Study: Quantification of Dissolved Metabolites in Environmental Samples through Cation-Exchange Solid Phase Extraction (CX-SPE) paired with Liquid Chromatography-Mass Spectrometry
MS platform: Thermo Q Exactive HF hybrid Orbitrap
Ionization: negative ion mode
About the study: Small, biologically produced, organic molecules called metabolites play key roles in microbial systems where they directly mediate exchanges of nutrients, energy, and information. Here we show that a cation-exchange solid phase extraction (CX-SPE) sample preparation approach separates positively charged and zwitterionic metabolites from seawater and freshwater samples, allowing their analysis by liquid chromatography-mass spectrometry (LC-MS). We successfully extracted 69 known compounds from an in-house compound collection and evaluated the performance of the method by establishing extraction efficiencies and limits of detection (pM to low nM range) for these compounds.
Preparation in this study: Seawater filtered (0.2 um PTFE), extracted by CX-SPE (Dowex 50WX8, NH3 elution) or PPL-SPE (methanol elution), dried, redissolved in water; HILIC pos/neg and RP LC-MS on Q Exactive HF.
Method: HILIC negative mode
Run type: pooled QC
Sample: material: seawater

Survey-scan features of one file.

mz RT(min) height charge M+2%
162.078 14.11 6.2e4 - -
237.090 14.11 6.1e4 - -
229.085 14.11 5.3e4 - -
212.133 14.11 5.1e4 - -
116.034 14.11 4.2e4 - -
215.094 14.11 3.9e4 - -
170.047 14.11 3.8e4 - -
131.043 14.11 3.7e4 - -
334.897 14.13 2.2e5 - -
147.056 14.13 4.6e4 - -
172.051 14.13 4.5e4 - -
139.006 14.15 1.1e5 - -
310.878 14.15 9.1e4 - -
84.990 14.15 3.9e4 - -
176.046 14.16 4.7e4 - -
232.084 14.16 4.4e4 - -
227.105 14.16 3.6e4 - -
122.035 14.21 2.9e5 - -
114.935 14.23 9.2e4 - -
178.934 14.23 4.4e4 - -
117.020 14.25 4.3e4 - -
173.035 14.25 3.9e4 - -
182.047 14.25 3.9e4 - -
141.000 14.26 9.3e4 - -
212.130 14.29 5.1e4 - -
149.054 14.29 3.8e4 - -
93.045 14.29 3.8e4 - -
107.037 14.31 6.5e4 - -
94.040 14.31 4.2e4 - -
218.068 14.31 4.2e4 - -
223.074 14.31 3.7e4 - -
186.947 14.33 1.1e5 - -
148.952 14.33 1.1e5 - -
61.027 14.33 5.0e4 - -
100.490 14.34 1.0e5 - -
150.970 14.34 5.6e4 - -
188.944 14.34 3.8e4 - -
149.009 14.36 2.1e5 - -
168.981 14.36 3.7e4 - -
262.961 14.41 1.7e5 - -
